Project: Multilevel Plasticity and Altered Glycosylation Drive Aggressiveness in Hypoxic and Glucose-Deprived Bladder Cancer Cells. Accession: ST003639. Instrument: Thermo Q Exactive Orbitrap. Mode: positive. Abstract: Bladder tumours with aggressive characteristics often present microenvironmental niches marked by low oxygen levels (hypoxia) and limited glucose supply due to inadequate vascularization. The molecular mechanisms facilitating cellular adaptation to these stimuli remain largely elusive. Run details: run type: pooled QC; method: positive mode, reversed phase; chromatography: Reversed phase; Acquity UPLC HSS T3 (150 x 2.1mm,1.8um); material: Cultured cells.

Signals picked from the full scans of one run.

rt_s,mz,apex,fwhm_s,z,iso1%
671,436.3933,1.6e5,352,-,-
673,536.4492,2.8e5,295,-,-
673,491.4818,2.5e5,313,1,39
673,499.4505,2.1e5,298,-,-
673,513.4668,2.0e5,314,-,-
673,475.4506,1.8e5,227,-,-
673,484.4633,1.6e5,317,-,-
673,579.4577,1.4e5,305,-,-
673,485.4351,1.4e5,177,-,-
673,179.0717,1.3e5,328,-,-
673,534.4351,1.3e5,168,-,-
673,490.4695,1.1e5,219,-,-
673,473.4348,9.3e4,172,-,-
673,163.0752,7.4e4,258,-,-
673,143.1259,7.1e4,400,-,-
673,529.4836,6.4e4,16,-,-
674,465.4663,2.7e5,284,-,-
674,478.4695,1.2e5,222,-,-
674,522.4356,1.2e5,181,-,-
674,527.4675,1.1e5,164,-,-
674,546.4346,9.6e4,289,-,-
674,505.4256,8.5e4,103,-,-
674,190.1589,7.8e4,594,-,-
674,167.1066,7.3e4,9,-,-
674,573.4685,7.1e4,291,-,-
674,427.3930,6.9e4,12,-,-
675,612.1616,2.3e5,11,1,57
675,507.4208,1.0e5,142,-,-
675,134.0966,7.6e4,465,-,-
677,525.4674,1.5e5,313,-,-
677,591.4569,1.1e5,298,-,-
677,464.4534,8.0e4,123,-,-
678,501.4661,2.4e5,325,-,-
678,485.3805,8.1e4,173,-,-
678,472.3934,6.8e4,77,-,-
678,101.0714,6.7e4,84,-,-
678,518.4940,6.3e4,32,-,-
678,159.0651,5.5e4,5,-,-
679,152.0329,2.5e5,314,-,-
679,545.4374,1.2e5,284,-,-
679,451.3948,9.3e4,154,-,-
679,531.4207,8.7e4,179,-,-
679,589.4415,8.3e4,280,-,-
679,473.3804,7.3e4,135,-,-
679,174.1681,7.0e4,81,-,-
679,150.0912,6.8e4,274,-,-
681,466.4157,2.3e5,135,-,-
681,511.4509,1.8e5,321,-,-
681,402.4090,1.7e5,221,-,-
681,500.4000,1.7e5,150,-,-
681,170.0963,1.7e5,337,-,-
681,497.4354,1.6e5,174,-,-
681,563.4268,1.5e5,314,-,-
681,533.4360,1.3e5,283,-,-
681,466.4694,1.2e5,109,-,-
681,446.3778,1.0e5,183,-,-
681,561.4114,8.7e4,184,-,-
681,521.3809,8.2e4,141,-,-
681,547.5072,7.7e4,202,-,-
681,590.4946,7.7e4,309,-,-
681,435.3815,6.9e4,27,-,-
681,165.1135,6.6e4,9,-,-
681,497.4914,6.2e4,22,-,-
681,701.5572,5.8e4,41,-,-
682,463.4505,2.2e5,174,-,-
682,451.4505,1.7e5,151,-,-
682,441.4104,1.3e5,151,-,-
682,535.3960,1.2e5,227,-,-
682,461.4348,8.8e4,177,-,-
682,769.5904,7.5e4,85,-,-
682,454.4165,7.2e4,69,-,-
682,382.3465,7.1e4,126,-,-
682,566.4441,6.7e4,15,-,-
682,174.0919,6.1e4,15,-,-
683,500.4514,1.1e5,198,-,-
683,483.4198,7.2e4,143,-,-
683,120.1021,7.2e4,15,-,-
683,85.0847,5.3e4,15,-,-
685,772.5819,1.3e5,200,-,-
685,525.4517,7.2e4,16,-,-
685,997.8769,7.0e4,138,-,-
685,449.4348,6.7e4,95,-,-
686,650.3224,1.0e5,36,-,-
686,995.8613,8.6e4,154,-,-
686,981.8443,6.2e4,11,-,-
686,126.0914,5.9e4,5,-,-
687,134.0635,2.3e5,285,-,-
687,540.4309,2.2e5,310,-,-
687,151.1118,5.9e4,11,-,-
687,85.0766,5.4e4,13,-,-
689,471.4195,9.4e4,172,-,-
689,306.2424,6.4e4,14,-,-
690,136.0379,2.2e5,9,-,-
690,136.0617,1.6e5,18,-,-
690,193.0874,1.3e5,335,-,-
690,143.1065,5.7e4,22,-,-
690,121.0651,5.5e4,20,-,-
690,561.5241,5.1e4,18,-,-
690,109.0844,5.1e4,14,-,-
690,392.2871,4.6e4,11,-,-
691,188.9576,1.0e5,211,-,-
691,167.1065,8.3e4,240,-,-
693,432.3628,1.1e5,324,-,-
693,190.9571,9.9e4,211,-,-
693,559.4523,9.4e4,322,-,-
693,204.1019,6.1e4,24,-,-
694,569.4733,1.3e5,308,-,-
694,161.0960,9.4e4,217,-,-
694,477.3750,7.2e4,65,-,-
694,510.5241,6.6e4,16,-,-
694,507.4407,6.0e4,20,-,-
694,105.0703,5.2e4,7,-,-
696,552.4308,1.2e5,314,-,-
696,549.4513,1.1e5,64,-,-
696,249.1846,1.0e5,5,-,-
696,506.4938,8.6e4,210,-,-
696,447.3467,6.1e4,11,-,-
696,556.5080,5.1e4,9,-,-
697,172.1154,5.8e4,26,-,-
698,519.4397,1.3e5,280,-,-
700,465.3939,8.9e4,37,-,-
700,572.4488,7.7e4,282,-,-
700,537.4514,7.3e4,81,-,-
700,85.0847,4.7e4,11,-,-
701,444.4046,1.2e5,12,-,-
701,575.4850,7.5e4,96,-,-
701,558.4344,6.9e4,37,-,-
702,427.3780,2.5e5,14,1,30
702,180.0639,5.3e4,15,-,-
704,482.4924,9.2e4,293,-,-
704,909.2345,4.9e4,7,-,-
705,186.2216,5.5e4,18,-,-
705,515.4677,4.8e4,9,-,-
708,136.0326,1.2e5,9,-,-
708,136.0027,9.1e4,12,-,-
708,720.5507,6.3e4,19,-,-
708,85.0766,5.6e4,32,-,-
708,314.1463,4.4e4,18,-,-
709,114.1109,9.4e4,342,-,-
709,398.3776,5.8e4,12,-,-
709,111.0669,5.8e4,15,-,-
709,1022.8822,5.7e4,12,-,-
709,456.3622,5.2e4,30,-,-
709,135.1171,5.2e4,8,-,-
709,151.1118,4.5e4,11,-,-
710,1019.8614,8.2e4,231,-,-
710,1033.8781,5.9e4,65,-,-
710,236.1128,5.7e4,15,-,-
710,209.1536,5.5e4,22,-,-
713,306.2425,5.6e4,10,-,-
714,245.1358,6.6e4,30,-,-
714,1020.8643,5.7e4,38,-,-
716,908.2344,6.8e4,65,-,-
716,759.2190,6.2e4,56,-,-
716,170.1732,4.6e4,16,-,-
717,494.4935,1.0e5,206,-,-
717,510.5245,5.1e4,7,-,-
719,493.4249,6.3e4,27,-,-
719,544.5080,6.3e4,233,-,-
719,1008.8641,5.6e4,37,-,-
719,204.1019,5.6e4,30,-,-
719,423.3811,4.4e4,12,-,-
720,105.0703,6.0e4,47,-,-
720,835.2161,5.3e4,23,-,-
720,1006.8491,4.5e4,15,-,-
720,143.1065,4.4e4,7,-,-
721,502.4668,1.4e5,324,-,-
721,549.4694,1.1e5,314,-,-
721,496.5079,1.0e5,310,-,-
721,518.4943,6.1e4,46,-,-
721,495.3657,6.0e4,14,-,-
721,488.4244,5.6e4,26,-,-
721,90.0919,5.3e4,5,-,-
721,148.1120,5.0e4,23,-,-
721,130.0434,4.4e4,11,-,-
723,136.0050,1.5e5,7,-,-
723,909.2343,5.4e4,28,-,-
724,479.4424,4.8e4,15,-,-
724,550.4130,4.7e4,14,-,-
724,541.4986,4.4e4,12,-,-
725,136.0334,8.9e4,18,-,-
725,773.5854,7.0e4,133,-,-
725,547.4714,5.4e4,16,-,-
727,806.5663,1.9e5,123,-,-
728,398.3778,5.5e4,11,-,-
728,112.0508,4.9e4,8,-,-
729,239.1487,2.5e5,301,-,-
729,1017.8439,6.3e4,45,-,-
729,308.2791,6.3e4,198,-,-
729,472.3934,5.6e4,23,-,-
729,429.4281,5.6e4,31,-,-
729,996.8645,5.2e4,28,-,-
731,136.0123,2.7e5,18,-,-
731,566.4440,8.3e4,88,-,-
731,174.0918,6.3e4,87,-,-
731,451.4129,5.9e4,9,-,-
731,495.4393,5.6e4,19,-,-
731,467.4439,5.4e4,19,-,-
731,793.5896,5.4e4,22,-,-
731,135.1170,4.8e4,15,-,-
732,568.4586,6.2e4,23,-,-
732,409.3656,4.6e4,8,-,-
733,505.4256,8.0e4,23,-,-
735,136.0051,1.9e5,16,-,-
735,483.4395,6.5e4,20,-,-
736,165.0561,9.4e4,313,-,-
736,1020.8644,5.6e4,11,-,-
738,539.4678,1.3e5,275,-,-
738,586.4641,6.7e4,84,-,-
738,571.4882,6.3e4,41,-,-
738,163.1116,5.5e4,30,-,-
739,130.0434,5.5e4,16,-,-
740,398.3776,5.5e4,8,-,-
740,170.1732,5.5e4,28,-,-
740,463.4129,5.0e4,15,-,-
742,1012.7403,1.4e5,42,1,67
742,977.7032,8.3e4,34,1,65
742,101.0714,6.3e4,15,-,-
742,180.0639,5.3e4,14,-,-
742,128.1434,4.3e4,12,-,-
743,136.0371,1.3e5,19,-,-
743,541.4836,1.1e5,275,-,-
743,147.0916,6.9e4,306,-,-
743,571.4518,6.6e4,64,-,-
743,600.4795,5.5e4,15,-,-
744,537.4689,1.4e5,314,-,-
744,508.5077,1.1e5,305,-,-
744,188.1432,5.7e4,46,-,-
744,720.5509,5.2e4,7,-,-
744,449.4349,4.4e4,11,-,-
746,516.4815,1.9e5,312,-,-
746,610.1820,5.2e4,15,-,-
746,568.5076,4.9e4,18,-,-
747,807.5696,1.1e5,101,-,-
748,350.3413,8.4e4,7,-,-
748,108.0447,8.3e4,381,-,-
748,110.0604,5.6e4,22,-,-
748,147.9837,5.6e4,11,-,-
751,431.3512,1.1e5,66,-,-
751,705.5852,6.5e4,101,-,-
752,582.4925,5.8e4,31,-,-
752,419.3501,5.5e4,12,-,-
754,547.5073,5.3e4,18,-,-
755,506.4709,6.6e4,32,-,-
755,465.4286,5.8e4,57,-,-
755,338.3412,5.2e4,11,-,-
755,809.5840,4.8e4,11,-,-
756,650.3224,1.5e5,45,-,-
756,554.4451,1.4e5,294,-,-
756,144.1746,1.1e5,265,-,-
758,832.5815,1.8e5,102,-,-
758,261.1483,1.7e5,5,-,-
758,397.2919,9.2e4,5,-,-
758,520.4867,5.7e4,5,-,-
758,472.3936,5.6e4,43,-,-
758,156.1383,5.2e4,20,-,-
759,483.4394,5.5e4,18,-,-
759,571.4886,4.8e4,8,-,-
760,425.3044,7.6e4,20,-,-
760,651.3240,7.6e4,34,-,-
760,493.4249,6.7e4,31,-,-
760,204.1019,5.6e4,14,-,-
760,180.0639,5.3e4,12,-,-
760,909.2348,5.1e4,11,-,-
762,136.0385,1.7e5,24,-,-
762,556.5078,5.8e4,46,-,-
762,600.4798,5.5e4,15,-,-
763,136.0120,2.6e5,16,-,-
763,574.4643,1.2e5,305,-,-
763,833.5847,1.0e5,108,-,-
763,455.4440,4.1e4,9,-,-
765,551.4677,1.2e5,289,-,-
765,388.3417,1.1e5,7,-,-
765,767.5749,5.6e4,12,-,-
765,783.5696,5.5e4,11,-,-
765,184.0729,5.4e4,7,-,-
765,451.4124,5.3e4,9,-,-
765,549.4514,5.1e4,16,-,-
765,439.3945,4.7e4,12,-,-
767,588.4793,8.4e4,310,-,-
767,565.5659,6.8e4,15,-,-
767,524.4001,5.9e4,75,-,-
767,910.2339,5.6e4,38,-,-
767,456.3620,5.6e4,16,-,-
767,543.4208,5.4e4,62,-,-
769,547.5080,5.1e4,12,-,-
769,429.4281,4.5e4,15,-,-
770,488.4249,5.1e4,26,-,-
771,136.0051,1.6e5,10,-,-
771,116.0708,5.7e4,53,-,-
773,256.1751,5.6e4,9,-,-
773,759.2192,5.5e4,162,-,-
773,172.1525,5.1e4,7,-,-
773,85.0847,5.0e4,9,-,-
774,401.3410,2.3e5,7,-,-
774,151.1118,5.2e4,27,-,-
775,719.5404,5.6e4,14,-,-
775,147.9837,5.0e4,41,-,-
777,136.0112,2.6e5,23,-,-
777,312.3256,8.8e4,7,-,-
777,186.2216,6.1e4,19,-,-
777,245.1358,4.3e4,7,-,-
778,700.2315,9.7e4,28,1,63
778,756.5508,9.6e4,237,-,-
778,188.1432,5.8e4,58,-,-
778,488.4528,5.7e4,96,-,-
778,156.1383,5.5e4,75,-,-
778,534.5239,5.3e4,43,-,-
778,604.5100,4.8e4,8,-,-
778,123.0807,4.6e4,9,-,-
781,995.8603,6.8e4,46,-,-
781,428.3308,6.1e4,20,-,-
781,270.3153,6.1e4,8,-,-
781,453.4282,5.7e4,121,-,-
781,170.1732,5.0e4,23,-,-
782,291.2526,5.9e4,103,-,-
782,688.1977,4.7e4,16,-,-
783,135.9801,2.8e5,5,-,-
783,518.4942,5.5e4,28,-,-
783,610.1824,5.2e4,8,-,-
786,136.0313,2.5e5,16,-,-
786,568.4592,5.1e4,42,-,-
786,461.4344,4.7e4,7,-,-
788,769.5901,5.6e4,54,-,-
788,541.4982,4.9e4,7,-,-
790,451.4123,6.2e4,24,-,-
790,519.4197,5.9e4,145,-,-
790,1033.8765,5.3e4,14,-,-
790,121.0650,5.1e4,24,-,-
790,216.1745,4.7e4,24,-,-
790,109.0844,4.6e4,20,-,-
790,186.2216,4.5e4,10,-,-
792,245.1356,6.0e4,10,-,-
792,184.0730,5.7e4,12,-,-
792,1005.8431,5.3e4,24,-,-
793,195.0651,4.6e4,9,-,-
793,256.1752,4.4e4,22,-,-
796,538.5180,1.5e5,18,-,-
796,666.4616,7.8e4,39,-,-
796,506.4708,5.0e4,19,-,-
796,75.1005,4.1e4,15,-,-
797,520.5074,1.4e5,83,1,38
797,496.4872,5.2e4,42,-,-
798,834.2133,5.6e4,76,-,-
798,719.5396,5.4e4,16,-,-
800,571.4518,5.9e4,24,-,-
801,194.0798,4.5e4,11,-,-
803,764.5724,5.6e4,38,-,-
803,180.0638,5.0e4,38,-,-
803,498.4794,4.4e4,20,-,-
804,538.1443,1.8e5,7,-,-
804,565.5660,5.3e4,35,-,-
804,172.1524,5.1e4,39,-,-
804,757.5537,4.9e4,12,-,-
805,136.0037,1.7e5,18,-,-
807,291.2527,4.8e4,12,-,-
808,798.4647,2.6e5,49,1,52
808,73.7166,1.3e5,52,-,-
808,73.7155,7.6e4,57,-,-
808,136.0321,6.7e4,14,-,-
808,461.4347,5.3e4,27,-,-
808,780.5490,5.3e4,31,-,-
808,558.4354,5.2e4,15,-,-
808,73.8281,5.1e4,28,-,-
808,541.4985,5.0e4,15,-,-
808,116.0530,4.9e4,11,-,-
809,736.5405,1.8e5,53,1,48
809,685.4334,1.3e5,58,1,56
809,718.5358,8.8e4,123,-,-
809,473.3797,5.4e4,11,-,-
809,547.3954,5.4e4,29,-,-
809,521.3808,4.9e4,5,-,-
809,75.6084,4.3e4,22,-,-
809,170.1731,4.2e4,15,-,-
811,688.1972,5.7e4,19,-,-
811,392.3306,4.8e4,8,-,-
811,449.3971,4.4e4,7,-,-
812,136.0051,1.8e5,11,-,-
812,705.5858,5.4e4,24,-,-
812,596.5067,5.4e4,14,-,-
815,531.4403,1.3e5,45,-,-
815,441.4273,6.2e4,130,-,-
815,467.4439,5.1e4,7,-,-
815,1023.8962,4.3e4,8,-,-
816,483.4394,5.1e4,18,-,-
816,483.4194,4.9e4,14,-,-
816,306.2423,4.5e4,22,-,-
816,388.3931,4.5e4,16,-,-
817,575.4838,6.2e4,147,-,-
817,116.0708,5.9e4,10,-,-
817,604.5103,4.9e4,14,-,-
817,600.4796,4.6e4,15,-,-
819,194.0798,5.1e4,35,-,-
819,429.4281,4.3e4,14,-,-
820,719.5754,6.1e4,22,-,-
820,534.5229,5.5e4,33,-,-
820,522.5026,4.7e4,29,-,-
823,724.5251,6.8e4,156,-,-
823,532.5083,6.4e4,231,-,-
823,151.1117,5.8e4,54,-,-
